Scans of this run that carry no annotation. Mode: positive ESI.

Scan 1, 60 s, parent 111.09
m/z 60.9855 / 56; 64.0790 / 59; 78.9988 / 100; 83.9964 / 76; 88.0041 / 83; 89.9669 / 69; 91.0083 / 65; 97.0063 / 61; 100.0133 / 60; 105.9348 / 75

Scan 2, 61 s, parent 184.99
m/z 99.9690 / 5; 120.0236 / 100; 140.9957 / 31; 143.9590 / 30; 166.9586 / 57

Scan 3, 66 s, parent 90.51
m/z 63.0123 / 6; 69.9912 / 6; 74.0262 / 6; 77.9986 / 35; 78.9989 / 100; 82.9967 / 9; 83.0841 / 6; 83.9967 / 26; 87.0040 / 15; 88.0042 / 69

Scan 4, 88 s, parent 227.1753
m/z 100.1120 / 11; 120.0236 / 6; 209.1648 / 100; 227.1754 / 11

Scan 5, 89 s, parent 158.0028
m/z 78.9970 / 4; 106.9919 / 100; 116.9763 / 78; 120.0236 / 49; 140.1071 / 4

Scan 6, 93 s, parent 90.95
m/z 51.9868 / 5; 59.9391 / 5; 60.9202 / 5; 66.9237 / 7; 75.9085 / 7; 78.9989 / 88; 83.9967 / 28; 88.0042 / 100

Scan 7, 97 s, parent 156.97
m/z 94.9656 / 5; 115.9641 / 3; 120.0236 / 100; 138.9638 / 28

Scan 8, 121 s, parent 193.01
m/z 120.0236 / 100; 138.0343 / 3; 165.0182 / 27; 175.0180 / 4; 175.1486 / 3; 193.0132 / 14

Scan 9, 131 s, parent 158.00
m/z 106.9919 / 100; 116.9763 / 78; 120.0236 / 48

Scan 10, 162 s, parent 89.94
m/z 56.9294 / 5; 60.0389 / 6; 77.9987 / 100; 78.9989 / 28; 82.9965 / 58; 87.0040 / 42; 88.0042 / 27

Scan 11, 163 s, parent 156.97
m/z 94.9656 / 10; 120.0236 / 100; 138.9638 / 70

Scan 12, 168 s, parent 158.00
m/z 78.9969 / 4; 106.9919 / 100; 116.9763 / 77; 120.0236 / 94; 140.1070 / 4

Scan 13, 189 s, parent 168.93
m/z 120.0236 / 100

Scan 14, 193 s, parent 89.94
m/z 51.9778 / 7; 59.9541 / 6; 68.9934 / 16; 77.9987 / 100; 78.9989 / 17; 82.9965 / 61; 87.0040 / 68; 87.8710 / 6; 88.0043 / 24

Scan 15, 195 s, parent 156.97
m/z 94.9656 / 11; 120.0236 / 100; 138.9639 / 95

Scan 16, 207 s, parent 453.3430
m/z 209.1653 / 11; 226.1918 / 5; 336.2288 / 11; 435.3338 / 100; 453.3443 / 38

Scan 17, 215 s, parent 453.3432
m/z 120.0236 / 12; 209.1649 / 35; 210.1489 / 7; 226.1913 / 9; 336.2280 / 21; 337.2315 / 5; 417.3225 / 5; 435.3330 / 100; 436.3363 / 61; 453.3435 / 11

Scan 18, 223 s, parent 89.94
m/z 54.0816 / 4; 68.9933 / 9; 69.9057 / 4; 77.9987 / 100; 78.9989 / 8; 82.9965 / 54; 83.8923 / 5; 87.0040 / 54; 88.0042 / 16

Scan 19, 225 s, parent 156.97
m/z 94.9656 / 12; 112.9762 / 4; 120.0237 / 100; 138.9639 / 85

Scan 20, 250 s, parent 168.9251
m/z 120.0236 / 100; 140.0342 / 3; 168.9251 / 22

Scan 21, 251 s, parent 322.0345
m/z 120.0236 / 12; 304.0239 / 100; 322.0345 / 19

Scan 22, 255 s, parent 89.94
m/z 68.9934 / 14; 76.9949 / 3; 77.9987 / 100; 78.9989 / 5; 82.9965 / 51; 87.0040 / 64; 88.0042 / 4

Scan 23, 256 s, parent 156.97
m/z 94.9655 / 15; 112.9763 / 4; 115.9641 / 3; 120.0236 / 100; 138.9638 / 51

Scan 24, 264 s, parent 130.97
m/z 86.0180 / 4; 89.9398 / 4; 105.9347 / 3; 112.9558 / 95; 120.0236 / 100; 130.9664 / 52

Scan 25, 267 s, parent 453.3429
m/z 120.0236 / 12; 209.1649 / 33; 210.1488 / 7; 226.1914 / 10; 336.2280 / 22; 337.2312 / 5; 417.3225 / 5; 435.3330 / 100; 436.3363 / 75; 453.3435 / 13

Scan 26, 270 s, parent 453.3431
m/z 120.0238 / 3; 209.1652 / 10; 226.1917 / 5; 336.2286 / 11; 435.3336 / 100; 453.3441 / 33

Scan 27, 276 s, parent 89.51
m/z 68.9934 / 9; 72.0443 / 4; 77.9987 / 100; 82.9965 / 53; 87.0039 / 58

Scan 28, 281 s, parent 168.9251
m/z 120.0236 / 100; 150.9145 / 7; 168.9250 / 53

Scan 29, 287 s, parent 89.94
m/z 53.9587 / 6; 68.9933 / 10; 70.0008 / 6; 77.9987 / 100; 78.9969 / 8; 78.9990 / 15; 82.9964 / 56; 83.9965 / 11; 87.0039 / 65; 88.0041 / 19

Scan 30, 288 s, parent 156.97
m/z 94.9656 / 14; 112.9762 / 4; 120.0237 / 65; 138.9639 / 100

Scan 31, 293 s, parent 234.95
m/z 120.0236 / 100; 175.1482 / 11; 177.1638 / 9; 179.1067 / 81; 189.0207 / 19; 191.1793 / 8; 207.0312 / 9; 216.9410 / 74; 217.1951 / 37; 234.9515 / 92

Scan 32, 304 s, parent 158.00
m/z 106.9919 / 100; 116.9763 / 78; 120.0236 / 58; 139.9634 / 4

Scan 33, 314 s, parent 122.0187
m/z 104.0086 / 68; 120.0236 / 100; 122.0192 / 26

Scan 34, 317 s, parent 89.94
m/z 55.0323 / 4; 68.0132 / 4; 68.9934 / 16; 70.9130 / 4; 77.9986 / 100; 78.9944 / 6; 78.9988 / 7; 82.9964 / 42; 83.9966 / 6; 87.0039 / 51

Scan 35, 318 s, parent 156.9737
m/z 94.9656 / 26; 112.9762 / 7; 120.0237 / 90; 122.9717 / 4; 126.9556 / 4; 138.9639 / 100; 156.9745 / 90

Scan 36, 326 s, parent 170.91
m/z 89.9637 / 15; 104.0113 / 4; 105.9347 / 11; 120.0236 / 100; 124.9759 / 12; 140.9713 / 8; 143.0854 / 8; 152.8634 / 35; 152.9034 / 48; 153.9114 / 7

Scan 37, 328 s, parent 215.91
m/z 120.0236 / 100; 123.9446 / 9; 183.9221 / 10; 187.0874 / 13; 188.0711 / 16; 196.8371 / 6; 197.9013 / 52; 198.8749 / 17; 198.9011 / 88; 215.9117 / 29

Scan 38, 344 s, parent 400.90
m/z 302.9236 / 100; 320.9341 / 42; 382.8901 / 14

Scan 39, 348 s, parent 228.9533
m/z 108.0443 / 4; 184.9826 / 5; 202.9581 / 4; 210.1682 / 100; 211.1716 / 5; 211.9981 / 4; 228.9543 / 26

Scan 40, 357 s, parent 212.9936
m/z 167.9912 / 9; 168.9877 / 100; 193.9876 / 5; 194.9841 / 50; 212.9946 / 57

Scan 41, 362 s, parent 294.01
m/z 168.9876 / 3; 195.0386 / 4; 196.0349 / 100; 274.9503 / 6; 275.0050 / 4; 275.8691 / 8; 276.0011 / 78; 294.0117 / 77

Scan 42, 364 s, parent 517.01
m/z 373.9751 / 9; 418.8743 / 5; 419.0354 / 23; 436.8877 / 10; 471.8422 / 11; 471.9555 / 100; 498.7369 / 16; 498.8228 / 18; 498.8416 / 20; 499.8492 / 48

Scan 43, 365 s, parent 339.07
m/z 251.8888 / 3; 293.8795 / 45; 294.0117 / 100; 311.8901 / 5; 318.8960 / 12; 320.9266 / 14; 321.0593 / 4; 336.9069 / 15

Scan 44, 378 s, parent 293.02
m/z 168.9876 / 16; 195.0385 / 100; 263.9299 / 6; 274.9503 / 34; 275.0049 / 75

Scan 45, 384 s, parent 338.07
m/z 240.0417 / 78; 257.9899 / 4; 292.9608 / 25; 293.0153 / 100; 293.1959 / 5; 320.0076 / 17; 320.0622 / 4

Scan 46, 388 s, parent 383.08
m/z 285.0994 / 16; 337.0215 / 3; 338.0185 / 100; 364.8731 / 6; 364.9443 / 7; 365.0658 / 22

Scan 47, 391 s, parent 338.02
m/z 240.0418 / 100; 292.8980 / 6; 292.9609 / 33; 293.0154 / 85; 293.1957 / 5; 310.9084 / 5; 320.0075 / 21; 338.0181 / 11

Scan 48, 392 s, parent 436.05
m/z 209.1650 / 15; 210.1488 / 13; 226.1914 / 49; 336.2280 / 100; 337.2314 / 21; 390.9881 / 7; 417.3223 / 29; 417.8755 / 6; 418.3260 / 6; 418.8683 / 6

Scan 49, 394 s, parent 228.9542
m/z 101.1078 / 3; 114.9422 / 4; 154.8269 / 4; 156.0191 / 4; 175.0862 / 4; 200.9777 / 18; 209.1647 / 6; 210.1682 / 100; 210.2123 / 4; 211.1714 / 16

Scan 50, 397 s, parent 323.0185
m/z 251.0339 / 4; 295.0238 / 5; 304.0241 / 100; 305.0276 / 26; 323.0188 / 47

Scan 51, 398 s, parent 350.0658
m/z 304.0240 / 12; 322.0344 / 100; 350.0657 / 50

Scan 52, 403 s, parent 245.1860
m/z 100.0757 / 3; 100.1121 / 16; 117.1386 / 8; 209.1648 / 100; 210.1488 / 8; 227.1754 / 55; 228.1230 / 8; 245.1859 / 9

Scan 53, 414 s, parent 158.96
m/z 118.0079 / 4; 120.0236 / 47; 132.0236 / 3; 138.0341 / 5; 140.9528 / 100; 140.9594 / 18; 158.9634 / 92

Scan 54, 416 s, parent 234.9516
m/z 120.0236 / 41; 138.0341 / 6; 179.1067 / 3; 216.9411 / 72; 225.9600 / 3; 234.9516 / 100

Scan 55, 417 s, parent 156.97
m/z 113.9636 / 3; 120.0236 / 50; 138.0341 / 10; 138.9637 / 100

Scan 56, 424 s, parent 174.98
m/z 118.0080 / 12; 120.0236 / 100; 132.9909 / 13; 136.0186 / 6; 138.0341 / 20; 156.1382 / 4; 156.9628 / 7; 156.9908 / 4; 157.0190 / 7; 157.9829 / 3

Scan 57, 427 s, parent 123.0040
m/z 104.9934 / 57; 120.0236 / 100; 123.0041 / 39

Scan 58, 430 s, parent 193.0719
m/z 120.0236 / 25; 138.0342 / 6; 150.0662 / 35; 165.0771 / 16; 166.0611 / 21; 174.1489 / 7; 176.0454 / 100; 193.0719 / 5

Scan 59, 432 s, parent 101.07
m/z 55.0543 / 7; 59.0604 / 19; 60.0444 / 48; 68.1003 / 4; 71.0435 / 4; 74.0600 / 6; 83.0492 / 14; 83.0603 / 100; 84.0443 / 5; 84.9757 / 4

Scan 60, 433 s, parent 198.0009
m/z 120.0236 / 100; 138.0341 / 22; 140.9528 / 29; 156.9697 / 9; 158.9634 / 24; 171.0344 / 11; 179.9903 / 22; 181.9696 / 10; 189.0450 / 8; 198.0008 / 22

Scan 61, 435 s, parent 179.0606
m/z 119.0240 / 4; 120.0236 / 69; 136.0506 / 86; 138.0341 / 17; 159.0345 / 16; 162.0298 / 100; 177.0451 / 13

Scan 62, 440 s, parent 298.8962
m/z 120.0236 / 11; 236.9140 / 4; 254.9245 / 4; 280.8862 / 100; 298.8973 / 83

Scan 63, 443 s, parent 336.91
m/z 120.0236 / 20; 238.9272 / 92; 239.0006 / 31; 252.8807 / 21; 256.9283 / 26; 257.0114 / 18; 294.9671 / 13; 305.8722 / 13; 311.8283 / 10; 318.8835 / 100

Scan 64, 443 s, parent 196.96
m/z 98.9841 / 30; 120.0236 / 100; 138.0342 / 14; 138.9638 / 8; 140.9527 / 8; 156.9743 / 6; 158.9633 / 10; 170.9141 / 8; 180.0404 / 7; 180.9098 / 5

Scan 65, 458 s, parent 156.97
m/z 113.9636 / 18; 120.0236 / 47; 138.0341 / 12; 138.9637 / 100

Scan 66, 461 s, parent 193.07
m/z 120.0236 / 5; 150.0662 / 33; 165.0771 / 14; 166.0611 / 31; 176.0453 / 100; 193.0719 / 22

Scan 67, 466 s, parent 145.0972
m/z 103.9555 / 4; 104.0086 / 4; 120.0236 / 72; 127.0083 / 100; 127.9923 / 4; 128.0706 / 14; 138.0342 / 20

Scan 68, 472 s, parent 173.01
m/z 111.0441 / 16; 120.0236 / 100; 126.9716 / 17; 130.9903 / 28; 131.9505 / 22; 138.0342 / 29; 154.9902 / 29; 155.0032 / 100; 155.0703 / 60; 173.0138 / 97

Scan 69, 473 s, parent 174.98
m/z 118.0079 / 8; 120.0236 / 100; 130.9665 / 6; 132.9907 / 18; 136.0184 / 5; 138.0342 / 29; 147.0145 / 8; 156.9628 / 19; 157.0191 / 6; 157.9828 / 9

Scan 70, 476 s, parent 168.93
m/z 120.0236 / 100; 127.0083 / 8; 138.0342 / 26; 140.9529 / 9; 141.0659 / 11; 145.0189 / 5; 150.9146 / 6; 151.0756 / 4; 151.9655 / 9; 158.9631 / 9

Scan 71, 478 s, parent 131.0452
m/z 110.9683 / 4; 112.9559 / 62; 120.0236 / 100

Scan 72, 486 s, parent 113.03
m/z 57.0209 / 39; 77.9986 / 54; 83.9043 / 31; 85.0398 / 50; 87.0040 / 45; 91.9960 / 47; 95.0491 / 64; 100.0035 / 100; 101.0013 / 58; 108.9156 / 34

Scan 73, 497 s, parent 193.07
m/z 120.0235 / 4; 150.0661 / 31; 165.0771 / 13; 166.0610 / 35; 176.0453 / 100; 193.0719 / 7

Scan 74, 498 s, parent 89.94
m/z 68.0870 / 6; 68.9935 / 17; 74.9064 / 5; 77.9987 / 100; 78.9989 / 17; 82.9965 / 50; 83.9967 / 7; 87.0040 / 44; 88.0042 / 8; 88.0711 / 6

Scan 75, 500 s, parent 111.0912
m/z 51.9387 / 77; 62.9077 / 100; 75.0054 / 84; 76.0332 / 79; 82.0618 / 83; 91.8724 / 84; 103.9317 / 86

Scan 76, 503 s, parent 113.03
m/z 78.8894 / 90; 78.9751 / 88; 84.0360 / 97; 88.0855 / 88; 95.0494 / 95; 97.9204 / 86; 99.0847 / 84; 100.0030 / 100; 106.9812 / 99; 107.1251 / 88

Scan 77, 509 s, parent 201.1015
m/z 108.0443 / 41; 120.0236 / 3; 184.0757 / 4; 201.1021 / 100

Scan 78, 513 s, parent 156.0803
m/z 89.9636 / 7; 111.9718 / 26; 111.9844 / 22; 112.9558 / 21; 120.0236 / 100; 123.0024 / 8; 138.0341 / 29; 138.0664 / 8; 138.9587 / 6; 139.9427 / 5

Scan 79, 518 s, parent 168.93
m/z 120.0236 / 100; 123.9481 / 11; 127.0084 / 6; 138.0343 / 19; 140.9529 / 12; 141.0660 / 28; 145.0191 / 6; 150.9146 / 7; 151.9655 / 10; 158.9635 / 9

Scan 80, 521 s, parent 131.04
m/z 112.9559 / 97; 119.9509 / 4; 120.0236 / 100

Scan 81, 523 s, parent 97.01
m/z 78.9970 / 100; 97.0076 / 12

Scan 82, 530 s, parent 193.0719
m/z 120.0236 / 4; 150.0662 / 29; 165.0771 / 12; 166.0610 / 44; 176.0453 / 100; 193.0719 / 6

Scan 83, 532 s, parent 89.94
m/z 68.9934 / 17; 77.9987 / 100; 82.9965 / 50; 87.0040 / 59

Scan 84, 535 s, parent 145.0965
m/z 100.1119 / 3; 103.9555 / 7; 104.0087 / 7; 120.0236 / 100; 127.0083 / 85; 127.9922 / 5; 128.0706 / 57; 138.0341 / 12

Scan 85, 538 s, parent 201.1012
m/z 108.0444 / 37; 120.0236 / 10; 155.0033 / 1; 159.9456 / 1; 173.0138 / 1; 184.0757 / 4; 201.1022 / 100

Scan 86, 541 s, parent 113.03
m/z 56.9293 / 31; 57.0210 / 63; 77.9988 / 100; 78.8751 / 32; 87.0041 / 48; 95.0491 / 100; 95.0856 / 55; 100.0003 / 41; 101.0012 / 35; 105.9348 / 86

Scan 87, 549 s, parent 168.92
m/z 105.9347 / 8; 120.0237 / 100; 123.9482 / 17; 127.0392 / 6; 138.0344 / 7; 140.9531 / 17; 141.0660 / 36; 150.9146 / 14; 151.9655 / 10; 158.9633 / 9

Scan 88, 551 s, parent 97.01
m/z 78.9970 / 100; 97.0076 / 14

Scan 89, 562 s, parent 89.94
m/z 52.9345 / 4; 77.9986 / 100; 82.9965 / 48; 87.0040 / 39; 88.0043 / 9

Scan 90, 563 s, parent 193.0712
m/z 120.0236 / 4; 150.0663 / 15; 165.0772 / 5; 166.0611 / 85; 176.0454 / 100

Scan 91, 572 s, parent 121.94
m/z 95.0603 / 4; 100.9521 / 3; 103.9558 / 4; 104.0087 / 20; 105.9347 / 5; 113.0548 / 14; 120.0236 / 100

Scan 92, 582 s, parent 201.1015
m/z 108.0444 / 39; 120.0237 / 14; 158.1539 / 1; 159.9455 / 3; 183.0636 / 1; 184.0758 / 4; 191.9246 / 2; 201.1023 / 100

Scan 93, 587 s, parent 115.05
m/z 53.0405 / 52; 69.0698 / 75; 78.9941 / 45; 97.0402 / 59; 97.0648 / 100; 100.9205 / 57; 103.9279 / 48

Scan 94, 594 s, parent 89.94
m/z 68.9935 / 13; 77.9987 / 100; 82.9965 / 53; 87.0040 / 55; 88.0043 / 4

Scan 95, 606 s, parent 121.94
m/z 104.0086 / 14; 105.9346 / 4; 119.9506 / 3; 120.0235 / 100

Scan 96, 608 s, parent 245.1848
m/z 100.1120 / 17; 117.1386 / 7; 120.0235 / 5; 209.1648 / 100; 210.1488 / 7; 227.1753 / 58; 245.1858 / 3

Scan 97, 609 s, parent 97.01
m/z 78.9970 / 100; 97.0076 / 16

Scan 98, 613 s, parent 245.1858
m/z 100.1121 / 20; 117.1387 / 7; 120.0237 / 3; 209.1650 / 100; 210.1490 / 8; 227.1755 / 52; 245.1861 / 30

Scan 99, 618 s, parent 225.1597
m/z 98.0964 / 100; 105.0335 / 9; 120.0236 / 15; 147.0440 / 9; 194.9379 / 9; 196.1332 / 27; 198.1488 / 8; 207.1492 / 12; 208.1333 / 45; 225.1597 / 10

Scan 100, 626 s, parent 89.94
m/z 72.0444 / 11; 72.9345 / 7; 77.9987 / 100; 78.9988 / 14; 82.9965 / 41; 85.9457 / 5; 87.0040 / 50; 88.0044 / 12

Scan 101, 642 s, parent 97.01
m/z 78.9970 / 100; 97.0076 / 11

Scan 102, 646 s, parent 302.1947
m/z 120.0236 / 55; 123.1169 / 100; 128.1069 / 10; 184.1696 / 25; 210.9799 / 7; 241.1434 / 25; 246.1330 / 4

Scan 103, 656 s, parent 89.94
m/z 54.9030 / 6; 64.9999 / 5; 68.9934 / 14; 70.9619 / 6; 77.9986 / 100; 78.9989 / 13; 82.9963 / 54; 87.0039 / 52; 88.0043 / 12

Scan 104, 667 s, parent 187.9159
m/z 105.9346 / 5; 108.0683 / 100; 109.0715 / 10; 120.0236 / 70; 145.9296 / 8; 146.9618 / 4; 160.0183 / 4; 169.9063 / 80; 187.9168 / 37

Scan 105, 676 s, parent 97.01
m/z 54.9902 / 4; 55.9344 / 4; 68.9338 / 4; 75.1106 / 3; 78.9969 / 100; 79.0541 / 5; 83.8932 / 3; 86.0661 / 4; 90.9457 / 5; 97.0075 / 17

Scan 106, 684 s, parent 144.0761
m/z 99.9692 / 10; 105.9350 / 6; 106.9920 / 6; 116.9759 / 3; 120.0236 / 100; 138.0337 / 4

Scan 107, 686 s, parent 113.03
m/z 66.9362 / 16; 83.9915 / 16; 92.9813 / 16; 93.8629 / 15; 95.0492 / 100; 95.0858 / 27; 105.9349 / 55

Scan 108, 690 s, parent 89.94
m/z 50.9984 / 6; 55.0168 / 5; 68.9931 / 10; 71.0960 / 6; 77.9988 / 100; 78.9990 / 18; 82.9966 / 48; 87.0040 / 64; 88.0042 / 14

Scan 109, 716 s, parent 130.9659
m/z 89.9397 / 4; 105.9348 / 4; 112.9556 / 100; 120.0233 / 46; 123.9449 / 3; 130.9662 / 62

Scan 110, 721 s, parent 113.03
m/z 54.0672 / 23; 54.9397 / 23; 75.9654 / 26; 95.0493 / 84; 95.0857 / 58; 105.9348 / 100

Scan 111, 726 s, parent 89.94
m/z 53.0141 / 4; 55.0845 / 5; 68.9933 / 10; 77.9331 / 5; 77.9986 / 100; 78.9989 / 10; 82.9964 / 44; 87.0039 / 43; 88.0043 / 10

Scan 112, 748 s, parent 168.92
m/z 105.9350 / 6; 120.0237 / 100; 123.0808 / 5; 123.9452 / 5; 125.9737 / 94; 127.0392 / 8; 136.0632 / 19; 139.9530 / 9; 150.9147 / 8; 151.0755 / 7

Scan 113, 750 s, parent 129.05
m/z 70.9578 / 7; 88.9684 / 4; 96.9609 / 100; 100.9560 / 4; 105.9349 / 6; 110.9606 / 14; 111.0805 / 4; 114.9716 / 14; 120.0236 / 100; 124.9672 / 22

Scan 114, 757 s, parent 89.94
m/z 53.9860 / 4; 54.9179 / 3; 64.0145 / 3; 68.9934 / 15; 77.9987 / 100; 78.9989 / 6; 80.0340 / 3; 82.9965 / 55; 87.0040 / 50

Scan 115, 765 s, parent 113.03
m/z 59.0034 / 16; 60.0671 / 20; 68.0147 / 20; 69.9849 / 18; 72.9349 / 18; 89.8715 / 18; 95.0491 / 100; 95.9439 / 14; 97.0076 / 16; 105.9349 / 20

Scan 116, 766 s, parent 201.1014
m/z 108.0446 / 42; 120.0238 / 15; 156.9949 / 3; 159.9455 / 4; 170.9983 / 2; 184.0762 / 4; 191.9249 / 2; 201.1025 / 100

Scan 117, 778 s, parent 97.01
m/z 78.9969 / 100; 97.0075 / 14

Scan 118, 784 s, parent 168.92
m/z 120.0237 / 72; 123.0809 / 6; 125.9737 / 100; 127.0392 / 9; 136.0633 / 11; 139.9527 / 8; 140.9528 / 8; 150.9145 / 12; 151.0756 / 6; 158.9636 / 8

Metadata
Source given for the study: environmental samples
Acquired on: LTQ Orbitrap Velos Pro
Study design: Stream water from hydraulic-fracturing-impacted and unimpacted streams was amended with the biocide DBNPA and incubated in microcosms. The study looks for DBNPA degradation products and brominated by-products over time in biotic and abiotic microcosms.
Preparation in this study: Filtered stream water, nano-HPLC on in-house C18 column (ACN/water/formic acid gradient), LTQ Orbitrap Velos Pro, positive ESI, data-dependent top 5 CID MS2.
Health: hydraulic fracturing impacted
Setting: Alex Branch stream
Time: day 7
Microcosm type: biotic
Treatment: DBNPA biocide
Material: stream water
Study: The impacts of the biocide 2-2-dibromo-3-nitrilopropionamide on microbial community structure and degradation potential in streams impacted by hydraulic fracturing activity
